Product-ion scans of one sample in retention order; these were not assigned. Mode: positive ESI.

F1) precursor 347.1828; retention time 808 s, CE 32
strong (>30%): 347.181
medium (5-30%): 192.981 229.178 291.122 329.249
weak (<5%): 80.948 93.069 100.934 104.860 131.085 146.977 233.068 273.109 301.255 302.815

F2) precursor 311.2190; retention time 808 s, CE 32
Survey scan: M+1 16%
strong (>30%): 311.220
weak (<5%): 80.947 84.960 146.975 176.985 208.885 218.867 220.880 225.040 265.015 284.882 296.912

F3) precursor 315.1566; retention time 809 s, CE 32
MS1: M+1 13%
strong (>30%): 315.154
medium (5-30%): 297.184 301.059
weak (<5%): 84.960 129.069 206.869 213.131 259.095

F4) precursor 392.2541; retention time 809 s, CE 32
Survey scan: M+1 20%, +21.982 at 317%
strong (>30%): 57.070 308.197 374.244 392.252
medium (5-30%): 149.023 149.060 207.114 224.139
weak (<5%): 102.091 150.027 290.183 308.134 308.278 374.147

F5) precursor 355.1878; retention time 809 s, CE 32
strong (>30%): 59.747 108.701 124.590 185.550 341.241

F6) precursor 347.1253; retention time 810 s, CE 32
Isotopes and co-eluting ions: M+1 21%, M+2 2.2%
strong (>30%): 80.948 165.904 233.071 242.242 243.240 291.123

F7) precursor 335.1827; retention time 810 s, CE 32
strong (>30%): 299.202 317.178
medium (5-30%): 193.086 216.876 220.109 281.198

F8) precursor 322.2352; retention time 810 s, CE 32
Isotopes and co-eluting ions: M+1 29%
strong (>30%): 290.209 322.238
medium (5-30%): 72.937 84.938 102.949 190.873 206.868 208.884 218.868 290.926 308.934
weak (<5%): 84.960 191.880 202.872 220.883 234.859 302.792

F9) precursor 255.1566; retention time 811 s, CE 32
strong (>30%): 84.960 208.978 213.010 222.994 241.005 255.157
medium (5-30%): 80.948 139.074 146.979 164.988 168.926 183.001 190.970 194.999 196.919 196.956 226.984 240.940

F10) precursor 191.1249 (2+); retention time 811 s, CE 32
strong (>30%): 135.117 145.967
medium (5-30%): 83.086 83.930 107.086 115.966 121.101 126.927 127.956 144.937 144.960 149.133 159.984 163.028 163.977
weak (<5%): 109.102 119.086 177.960

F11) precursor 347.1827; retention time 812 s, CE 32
strong (>30%): 65.997 69.009 120.965 202.868 208.781 233.066 291.117

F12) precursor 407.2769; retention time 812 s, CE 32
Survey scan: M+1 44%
strong (>30%): 189.048 235.053
medium (5-30%): 80.948 191.064 207.058 395.336

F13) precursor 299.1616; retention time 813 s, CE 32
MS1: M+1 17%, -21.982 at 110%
strong (>30%): 299.162
weak (<5%): 299.320

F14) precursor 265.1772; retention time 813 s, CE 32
strong (>30%): 84.960 96.938 146.975 202.986 208.885 220.995 227.953 236.958 237.911 251.010
medium (5-30%): 72.937 112.983 121.101 190.987 219.908 220.948 232.931 234.960

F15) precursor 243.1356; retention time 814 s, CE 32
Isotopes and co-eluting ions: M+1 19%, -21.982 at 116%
strong (>30%): 229.074 243.135
medium (5-30%): 84.960 95.086 99.081 105.034 166.949 182.941 196.921 196.965 202.874 210.936 210.979 211.065 211.181 214.975 220.884 228.921

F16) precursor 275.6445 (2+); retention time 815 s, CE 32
strong (>30%): 84.959 148.532 247.124 266.639 275.644
medium (5-30%): 68.786 80.948 104.106 157.538 218.868 220.882 222.884 228.921 246.853 246.929 246.988 265.134 302.776

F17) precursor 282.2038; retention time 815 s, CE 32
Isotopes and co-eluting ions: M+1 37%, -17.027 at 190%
strong (>30%): 250.178
weak (<5%): 60.998 77.004 103.947 118.964 253.882

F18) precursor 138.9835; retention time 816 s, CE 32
strong (>30%): 57.011 93.112 125.880 130.905 131.984

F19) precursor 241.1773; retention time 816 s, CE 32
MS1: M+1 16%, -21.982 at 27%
strong (>30%): 241.178
medium (5-30%): 183.911
weak (<5%): 84.960 99.080 105.033 180.985 182.942 188.172 201.923 208.984 212.974 213.014 227.931 229.002

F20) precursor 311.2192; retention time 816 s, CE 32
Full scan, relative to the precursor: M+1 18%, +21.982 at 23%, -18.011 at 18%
strong (>30%): 311.220
weak (<5%): 80.948 84.960 146.974 190.874 208.885 218.869 220.882 224.882 250.851 279.208 283.829 284.880 296.915

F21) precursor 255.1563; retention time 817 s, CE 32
strong (>30%): 84.960 208.979 213.010 222.994 241.005
medium (5-30%): 80.948 139.073 146.980 164.989 168.926 183.001 190.969 194.999 196.920 196.957 226.984 231.021 240.938

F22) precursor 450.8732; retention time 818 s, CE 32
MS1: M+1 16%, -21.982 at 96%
strong (>30%): 78.439 90.227 107.742 149.671

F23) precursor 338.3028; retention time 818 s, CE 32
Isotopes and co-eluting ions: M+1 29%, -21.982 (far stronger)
strong (>30%): 338.305
medium (5-30%): 84.960 202.874 203.876 218.868 219.870 220.882 221.882 304.940 310.933 322.950 328.947
weak (<5%): 318.111

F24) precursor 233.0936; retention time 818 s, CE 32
strong (>30%): 173.049 201.045
medium (5-30%): 84.960 99.081 100.991 155.038 183.034 187.001 189.017 191.059 205.011 219.028 219.061
weak (<5%): 56.965 127.007 156.990 171.006 175.002

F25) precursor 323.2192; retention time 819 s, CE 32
strong (>30%): 98.984 190.874 208.883 218.869 308.936
medium (5-30%): 72.938 84.937 102.948 144.994 202.873 206.868 220.884 224.878 236.879 248.879 252.875 290.928 291.193

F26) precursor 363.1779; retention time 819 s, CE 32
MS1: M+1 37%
strong (>30%): 66.058 67.045 80.947 100.944 184.169 222.904 280.986 342.403

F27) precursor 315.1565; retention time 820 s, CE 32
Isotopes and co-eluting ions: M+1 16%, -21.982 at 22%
strong (>30%): 315.159
medium (5-30%): 80.948 84.960 163.003 256.237 297.185 297.301 301.058
weak (<5%): 156.845

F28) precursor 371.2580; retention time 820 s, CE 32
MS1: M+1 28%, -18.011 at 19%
strong (>30%): 147.117 325.253
medium (5-30%): 119.085 145.101 159.118 161.132 165.127 197.134 199.147 211.148 213.164 307.241 322.949 335.241 353.250
weak (<5%): 105.070 157.101 325.165

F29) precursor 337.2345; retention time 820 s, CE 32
strong (>30%): 202.874 208.884 218.869 220.883 290.963 322.920
medium (5-30%): 139.074 190.874 201.868 203.879 206.867 219.874 236.881 258.860 276.948 308.896 308.971 319.229

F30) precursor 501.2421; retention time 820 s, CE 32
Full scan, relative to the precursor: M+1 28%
strong (>30%): 80.948 152.017 180.012 501.249
medium (5-30%): 79.055 91.054 116.016 273.054 353.108 357.043

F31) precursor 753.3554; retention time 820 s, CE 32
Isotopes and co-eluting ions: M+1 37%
strong (>30%): 80.947 114.444 482.850 588.250

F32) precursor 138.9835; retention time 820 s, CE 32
strong (>30%): 62.736

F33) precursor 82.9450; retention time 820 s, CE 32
strong (>30%): 55.055 56.050

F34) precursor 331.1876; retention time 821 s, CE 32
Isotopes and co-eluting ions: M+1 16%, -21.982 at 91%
strong (>30%): 98.984
medium (5-30%): 84.961 103.971 229.873 296.953 302.943 317.951

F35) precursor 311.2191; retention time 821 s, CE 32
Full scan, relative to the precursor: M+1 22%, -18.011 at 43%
strong (>30%): 294.053 311.220
medium (5-30%): 185.042
weak (<5%): 80.948 84.960 96.939 186.049 208.885 218.868 220.888 225.044 265.073 265.150 283.167 284.882 294.128 295.057 296.914

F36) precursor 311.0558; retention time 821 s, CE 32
strong (>30%): 294.053 311.055
medium (5-30%): 84.960 185.042 186.050 294.129 296.916
weak (<5%): 55.993 80.948 96.938 146.975 208.881 218.869 225.042 282.844 283.166 284.888 293.210

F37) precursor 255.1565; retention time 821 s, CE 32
strong (>30%): 84.960 208.979 213.010 222.994 226.985 241.004
medium (5-30%): 80.948 139.074 146.979 164.988 182.999 186.938 190.969 195.000 196.919 196.957 240.938 255.159

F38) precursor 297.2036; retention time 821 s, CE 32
strong (>30%): 253.867 265.020 265.179 268.822 281.052 283.031 297.207
medium (5-30%): 73.047 84.959 109.102 225.045 267.000 271.877 279.189 282.930 283.151 283.916 285.048

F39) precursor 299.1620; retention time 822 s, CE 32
strong (>30%): 57.070 84.960 145.101 215.143 253.851 254.856 255.863 270.818 283.042 285.030 285.859

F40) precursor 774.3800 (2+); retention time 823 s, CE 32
strong (>30%): 439.918 598.892 599.900 757.861 916.831
medium (5-30%): 374.725 405.881 453.928 584.901 594.922 596.901 600.900 612.893 744.883 758.868 771.865 917.817 918.852

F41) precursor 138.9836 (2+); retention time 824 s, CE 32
strong (>30%): 195.995 203.757

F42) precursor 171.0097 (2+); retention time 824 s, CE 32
strong (>30%): 108.941 110.957 157.018
medium (5-30%): 72.045 74.931 78.931 89.071 92.946 95.933 96.941 106.957 124.937 124.970 126.952 128.986 138.951 156.963 158.017

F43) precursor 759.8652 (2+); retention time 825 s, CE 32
strong (>30%): 439.916 598.891 599.897
medium (5-30%): 302.795 303.804 397.903 405.879 435.920 437.923 453.928 584.897 596.890 597.889 598.685 600.879 612.892 757.866 920.831

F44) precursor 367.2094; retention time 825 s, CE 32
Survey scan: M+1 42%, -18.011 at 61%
strong (>30%): 80.948 170.869 211.096 317.382 335.210
medium (5-30%): 68.074

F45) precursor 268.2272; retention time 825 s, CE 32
strong (>30%): 80.948 84.960 123.118 153.036 208.942 222.900 236.885 240.910 253.920

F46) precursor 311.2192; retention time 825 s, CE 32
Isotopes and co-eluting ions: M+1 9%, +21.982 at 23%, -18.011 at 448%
strong (>30%): 311.220
weak (<5%): 72.937 80.948 82.945 84.960 96.937 142.998 146.975 208.882 218.868 224.879 225.044 241.040 294.055 296.915

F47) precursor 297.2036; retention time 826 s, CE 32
strong (>30%): 281.052 283.030 297.206
medium (5-30%): 57.935 73.047 81.070 84.959 208.883 225.043 250.900 253.865 265.022 266.998 268.822 283.156 283.916 284.027 285.046

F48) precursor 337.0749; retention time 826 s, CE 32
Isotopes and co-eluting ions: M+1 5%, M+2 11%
strong (>30%): 337.078
medium (5-30%): 127.037
weak (<5%): 129.053 190.873 202.875 208.885 218.867 220.884 258.860 290.966 308.896 308.973 322.934

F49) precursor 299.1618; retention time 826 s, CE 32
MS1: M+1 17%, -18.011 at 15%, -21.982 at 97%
strong (>30%): 299.160
medium (5-30%): 129.054 285.023
weak (<5%): 73.913 84.959 145.100 215.142 252.896 255.861 267.007 270.817 271.856 281.048 283.044

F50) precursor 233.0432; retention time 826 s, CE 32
strong (>30%): 173.049 201.045
medium (5-30%): 56.965 84.960 99.081 100.991 155.038 171.008 183.034 187.001 189.016 191.059 205.011 219.020
weak (<5%): 127.007 156.991 175.001 205.076

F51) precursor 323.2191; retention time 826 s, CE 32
strong (>30%): 72.937 190.872 208.883 218.867 308.935
medium (5-30%): 84.938 191.878 206.869 207.135 207.873 209.886 220.885 224.878 226.893 248.880 277.093 290.927 291.194

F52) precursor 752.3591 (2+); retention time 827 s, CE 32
strong (>30%): 439.916 596.896 598.891
medium (5-30%): 307.806 397.912 435.916 552.855

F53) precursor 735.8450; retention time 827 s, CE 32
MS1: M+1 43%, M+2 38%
strong (>30%): 58.324 96.313 431.948 451.170

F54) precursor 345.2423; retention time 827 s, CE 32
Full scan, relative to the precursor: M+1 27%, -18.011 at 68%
strong (>30%): 215.143 327.231 345.246
medium (5-30%): 83.085 91.054 93.070 99.080 117.070 119.085 159.080 185.133 202.873 213.127 229.159 278.943 296.954 309.222 314.965

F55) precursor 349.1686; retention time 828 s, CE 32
strong (>30%): 84.960 317.142 335.153
medium (5-30%): 102.970
weak (<5%): 272.980 279.086

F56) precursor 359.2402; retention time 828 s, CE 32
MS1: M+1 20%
strong (>30%): 359.240
weak (<5%): 82.945 247.928 265.107 351.990

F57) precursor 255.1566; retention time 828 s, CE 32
strong (>30%): 84.960 195.000 208.978 213.010 222.994 226.982 241.005
medium (5-30%): 80.948 139.073 146.979 164.989 182.999 190.971 196.957 227.028 231.021 240.939 255.156

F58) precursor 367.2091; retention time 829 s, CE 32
strong (>30%): 367.212
medium (5-30%): 80.948 353.096
weak (<5%): 208.168 335.210

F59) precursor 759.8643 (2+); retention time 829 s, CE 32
strong (>30%): 439.915 598.891 599.891
medium (5-30%): 291.807 307.806 397.909 405.877 435.929 437.921 440.919 453.931 584.900 596.897 597.899 600.887 612.885 757.869 920.842

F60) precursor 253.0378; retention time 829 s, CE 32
strong (>30%): 84.960 98.985 141.055 175.007 197.117
medium (5-30%): 99.082 179.105 206.924 213.894 221.114 238.950

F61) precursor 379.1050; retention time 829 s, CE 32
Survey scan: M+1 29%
strong (>30%): 105.033 129.023 153.094 163.077 289.103 350.406

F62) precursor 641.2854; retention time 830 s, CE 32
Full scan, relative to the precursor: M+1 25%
strong (>30%): 227.127 245.069 453.179 641.287
medium (5-30%): 72.926 90.040 194.957 196.842 227.057 264.788

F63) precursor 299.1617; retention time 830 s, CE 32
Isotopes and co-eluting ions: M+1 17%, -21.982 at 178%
strong (>30%): 299.159
medium (5-30%): 84.961 283.050 285.029 285.861 287.232

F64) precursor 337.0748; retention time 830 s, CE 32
strong (>30%): 337.075
medium (5-30%): 218.869
weak (<5%): 80.948 84.960 139.073 190.875 202.873 208.884 216.890 220.884 230.868 236.880 287.132 290.966 305.143 308.898 308.969 322.919

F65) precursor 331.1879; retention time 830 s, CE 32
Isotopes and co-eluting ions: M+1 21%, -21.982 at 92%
strong (>30%): 331.192
medium (5-30%): 84.960 98.984 176.990 299.159 317.153
weak (<5%): 174.993

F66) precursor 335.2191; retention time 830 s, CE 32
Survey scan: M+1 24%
strong (>30%): 335.217
weak (<5%): 65.950 80.948 84.959 91.054 164.102 289.109 299.199 317.209 321.157

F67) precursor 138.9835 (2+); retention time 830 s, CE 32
strong (>30%): 60.332 241.079 259.618

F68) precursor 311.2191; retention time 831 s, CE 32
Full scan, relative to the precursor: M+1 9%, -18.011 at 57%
strong (>30%): 311.222
weak (<5%): 68.053 80.948 82.945 84.960 202.873 208.883 218.866 225.046 241.039 284.881 293.149 293.219 296.922 302.797

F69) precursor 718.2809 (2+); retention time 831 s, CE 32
strong (>30%): 144.065 162.076 268.058 286.069 447.141 487.611 571.134 732.190
medium (5-30%): 124.015 126.055 127.039 142.026 152.070 243.026 250.046 509.131 528.089 689.147

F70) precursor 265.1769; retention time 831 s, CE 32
strong (>30%): 146.975 202.986 208.883 220.948 220.997 227.953 234.961 236.953 237.909 251.007
medium (5-30%): 84.960 95.086 96.938 107.085 172.976 190.982 224.878 232.994

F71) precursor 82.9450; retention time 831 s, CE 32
strong (>30%): 55.055 56.050
medium (5-30%): 82.945

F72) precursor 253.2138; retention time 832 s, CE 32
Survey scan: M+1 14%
strong (>30%): 253.214
weak (<5%): 84.960 98.985 141.055 163.008 175.006 179.107 197.117 238.947

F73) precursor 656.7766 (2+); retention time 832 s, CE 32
strong (>30%): 162.076 243.026 268.059 286.069 447.138 448.124
medium (5-30%): 98.984 109.028 110.060 124.016 127.039 142.028 144.066 208.037 225.014 404.098 609.185 865.423

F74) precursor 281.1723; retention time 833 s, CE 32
strong (>30%): 57.070 80.947 84.960 95.085 131.983 163.011 165.091 180.888 208.882 237.926 267.006

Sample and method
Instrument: Thermo Q Exactive HF-X Orbitrap
Run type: pooled QC
This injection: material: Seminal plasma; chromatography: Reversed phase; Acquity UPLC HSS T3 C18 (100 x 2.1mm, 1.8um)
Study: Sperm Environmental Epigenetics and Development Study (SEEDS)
